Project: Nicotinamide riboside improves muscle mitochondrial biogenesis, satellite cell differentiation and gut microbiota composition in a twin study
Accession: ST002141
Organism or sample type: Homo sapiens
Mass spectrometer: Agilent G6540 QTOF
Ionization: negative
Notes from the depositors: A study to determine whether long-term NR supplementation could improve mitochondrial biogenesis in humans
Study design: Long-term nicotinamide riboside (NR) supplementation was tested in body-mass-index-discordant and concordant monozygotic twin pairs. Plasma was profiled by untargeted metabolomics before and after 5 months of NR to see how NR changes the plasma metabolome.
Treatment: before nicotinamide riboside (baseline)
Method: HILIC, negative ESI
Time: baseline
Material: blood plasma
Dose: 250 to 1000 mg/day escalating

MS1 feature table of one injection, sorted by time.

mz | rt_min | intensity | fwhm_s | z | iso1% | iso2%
787.006 | 12.12 | 1.1e3 | 41 | - | - | -
462.998 | 12.13 | 1.2e3 | 24 | - | - | -
589.003 | 12.13 | 1.1e3 | 17 | - | - | -
733.004 | 12.13 | 1.1e3 | 43 | - | - | -
404.996 | 12.13 | 1.0e3 | 10 | - | - | -
772.998 | 12.13 | 9.8e2 | 9 | - | - | -
332.995 | 12.13 | 9.3e2 | 4 | - | - | -
380.993 | 12.13 | 9.3e2 | 10 | - | - | -
947.000 | 12.13 | 8.3e2 | 12 | - | - | -
856.999 | 12.13 | 8.1e2 | 6 | - | - | -
1071.014 | 12.13 | 7.9e2 | 13 | - | - | -
424.996 | 12.14 | 1.3e3 | 23 | - | - | -
437.001 | 12.14 | 1.2e3 | 11 | - | - | -
256.987 | 12.14 | 1.2e3 | 23 | - | - | -
354.992 | 12.14 | 1.1e3 | 9 | - | - | -
801.007 | 12.14 | 1.0e3 | 13 | - | - | -
334.988 | 12.14 | 1.0e3 | 5 | - | - | -
743.003 | 12.14 | 9.8e2 | 17 | - | - | -
223.001 | 12.14 | 8.7e2 | 6 | - | - | -
639.004 | 12.15 | 1.2e3 | 4 | - | - | -
383.000 | 12.15 | 1.2e3 | 8 | - | - | -
577.000 | 12.15 | 1.2e3 | 23 | - | - | -
595.003 | 12.15 | 1.1e3 | 9 | - | - | -
258.997 | 12.15 | 9.6e2 | 4 | - | - | -
841.003 | 12.15 | 8.8e2 | 31 | - | - | -
580.992 | 12.16 | 1.1e3 | 7 | - | - | -
331.000 | 12.16 | 1.0e3 | 7 | - | - | -
322.997 | 12.16 | 9.8e2 | 4 | - | - | -
412.992 | 12.16 | 9.5e2 | 7 | - | - | -
755.005 | 12.16 | 8.9e2 | 9 | - | - | -
833.004 | 12.16 | 8.9e2 | 21 | - | - | -
557.000 | 12.17 | 1.2e3 | 12 | - | - | -
226.994 | 12.17 | 1.1e3 | 12 | - | - | -
753.000 | 12.17 | 1.1e3 | 32 | - | - | -
236.981 | 12.17 | 1.0e3 | 9 | - | - | -
364.996 | 12.17 | 1.0e3 | 7 | - | - | -
626.995 | 12.17 | 9.9e2 | 10 | - | - | -
797.013 | 12.17 | 8.6e2 | 6 | - | - | -
802.996 | 12.17 | 8.2e2 | 4 | - | - | -
302.993 | 12.18 | 1.1e3 | 4 | - | - | -
274.993 | 12.18 | 9.8e2 | 15 | - | - | -
316.990 | 12.19 | 1.2e3 | 18 | - | - | -
558.997 | 12.19 | 1.2e3 | 39 | - | - | -
352.994 | 12.19 | 1.1e3 | 11 | - | - | -
342.995 | 12.19 | 1.0e3 | 5 | - | - | -
877.011 | 12.19 | 9.3e2 | 14 | - | - | -
505.003 | 12.20 | 1.2e3 | 7 | - | - | -
581.007 | 12.20 | 1.2e3 | 8 | - | - | -
665.005 | 12.20 | 1.1e3 | 9 | - | - | -
1003.008 | 12.20 | 8.0e2 | 31 | - | - | -
403.000 | 12.21 | 1.2e3 | 13 | - | - | -
240.990 | 12.21 | 1.2e3 | 10 | - | - | -
602.999 | 12.21 | 1.1e3 | 21 | - | - | -
544.999 | 12.21 | 1.1e3 | 24 | - | - | -
659.005 | 12.21 | 1.0e3 | 3 | - | - | -
771.001 | 12.21 | 9.4e2 | 10 | - | - | -
959.009 | 12.21 | 8.4e2 | 14 | - | - | -
823.013 | 12.21 | 8.3e2 | 7 | - | - | -
895.003 | 12.21 | 8.1e2 | 9 | - | - | -
250.995 | 12.22 | 1.3e3 | 24 | - | - | -
298.997 | 12.22 | 1.1e3 | 6 | - | - | -
474.997 | 12.23 | 1.2e3 | 6 | - | - | -
643.007 | 12.23 | 1.1e3 | 5 | - | - | -
302.987 | 12.23 | 1.0e3 | 5 | - | - | -
1063.003 | 12.23 | 8.0e2 | 7 | - | - | -
482.994 | 12.24 | 1.3e3 | 10 | - | - | -
394.995 | 12.24 | 1.2e3 | 6 | - | - | -
332.998 | 12.24 | 1.1e3 | 8 | - | - | -
496.996 | 12.24 | 1.1e3 | 28 | - | - | -
899.017 | 12.24 | 9.0e2 | 5 | - | - | -
477.000 | 12.25 | 1.2e3 | 7 | - | - | -
602.995 | 12.25 | 1.1e3 | 4 | - | - | -
354.989 | 12.25 | 1.1e3 | 10 | - | - | -
556.995 | 12.25 | 1.1e3 | 12 | - | - | -
176.998 | 12.25 | 8.5e2 | 18 | - | - | -
320.998 | 12.26 | 1.1e3 | 21 | - | - | -
687.004 | 12.26 | 1.0e3 | 15 | - | - | -
853.006 | 12.26 | 1.0e3 | 20 | - | - | -
223.000 | 12.26 | 9.9e2 | 6 | - | - | -
280.983 | 12.26 | 8.8e2 | 3 | - | - | -
927.007 | 12.26 | 8.3e2 | 15 | - | - | -
780.996 | 12.26 | 7.9e2 | 6 | - | - | -
478.995 | 12.27 | 1.2e3 | 32 | - | - | -
654.998 | 12.27 | 1.2e3 | 11 | - | - | -
644.996 | 12.27 | 9.5e2 | 5 | - | - | -
538.995 | 12.28 | 1.2e3 | 34 | - | - | -
583.000 | 12.28 | 1.2e3 | 33 | - | - | -
330.993 | 12.28 | 9.8e2 | 8 | - | - | -
262.993 | 12.28 | 9.0e2 | 10 | - | - | -
212.997 | 12.28 | 8.7e2 | 4 | - | - | -
474.992 | 12.29 | 1.2e3 | 8 | - | - | -
729.006 | 12.29 | 1.1e3 | 21 | - | - | -
829.010 | 12.29 | 9.2e2 | 6 | - | - | -
923.009 | 12.29 | 8.8e2 | 12 | - | - | -
917.006 | 12.29 | 8.5e2 | 16 | - | - | -
715.002 | 12.30 | 1.2e3 | 28 | - | - | -
664.996 | 12.30 | 1.0e3 | 22 | - | - | -
332.994 | 12.30 | 9.9e2 | 5 | - | - | -
461.003 | 12.30 | 9.5e2 | 7 | - | - | -
543.003 | 12.30 | 9.4e2 | 6 | - | - | -
442.998 | 12.31 | 1.2e3 | 4 | - | - | -
352.989 | 12.31 | 1.1e3 | 2 | - | - | -
844.999 | 12.31 | 9.9e2 | 32 | - | - | -
524.992 | 12.32 | 1.1e3 | 6 | - | - | -
519.000 | 12.32 | 1.1e3 | 18 | - | - | -
855.007 | 12.32 | 9.7e2 | 39 | - | - | -
665.009 | 12.32 | 9.4e2 | 5 | - | - | -
951.000 | 12.32 | 8.3e2 | 9 | - | - | -
291.007 | 12.32 | 8.0e2 | 7 | - | - | -
168.990 | 12.33 | 9.8e2 | 4 | - | - | -
734.998 | 12.33 | 9.8e2 | 12 | - | - | -
897.003 | 12.33 | 8.3e2 | 6 | - | - | -
292.987 | 12.34 | 1.1e3 | 3 | - | - | -
272.997 | 12.34 | 9.7e2 | 8 | - | - | -
700.997 | 12.34 | 8.5e2 | 7 | - | - | -
330.998 | 12.35 | 1.1e3 | 9 | - | - | -
592.999 | 12.35 | 1.1e3 | 20 | - | - | -
745.011 | 12.35 | 1.0e3 | 7 | - | - | -
320.994 | 12.35 | 9.5e2 | 11 | - | - | -
282.999 | 12.35 | 9.0e2 | 10 | - | - | -
462.993 | 12.36 | 9.7e2 | 7 | - | - | -
667.008 | 12.36 | 8.8e2 | 6 | - | - | -
901.017 | 12.36 | 8.1e2 | 10 | - | - | -
252.986 | 12.38 | 1.2e3 | 7 | - | - | -
651.006 | 12.38 | 1.0e3 | 9 | - | - | -
714.998 | 12.38 | 9.5e2 | 6 | - | - | -
500.999 | 12.39 | 1.2e3 | 7 | - | - | -
645.004 | 12.39 | 1.1e3 | 5 | - | - | -
582.995 | 12.39 | 1.0e3 | 6 | - | - | -
254.990 | 12.39 | 9.6e2 | 5 | - | - | -
671.009 | 12.40 | 9.0e2 | 5 | - | - | -
368.989 | 12.42 | 1.2e3 | 10 | - | - | -
291.001 | 12.42 | 8.8e2 | 9 | - | - | -
304.993 | 12.43 | 8.7e2 | 14 | - | - | -
560.996 | 12.43 | 8.6e2 | 5 | - | - | -
284.992 | 12.44 | 8.8e2 | 15 | - | - | -
250.993 | 12.45 | 1.2e3 | 4 | - | - | -
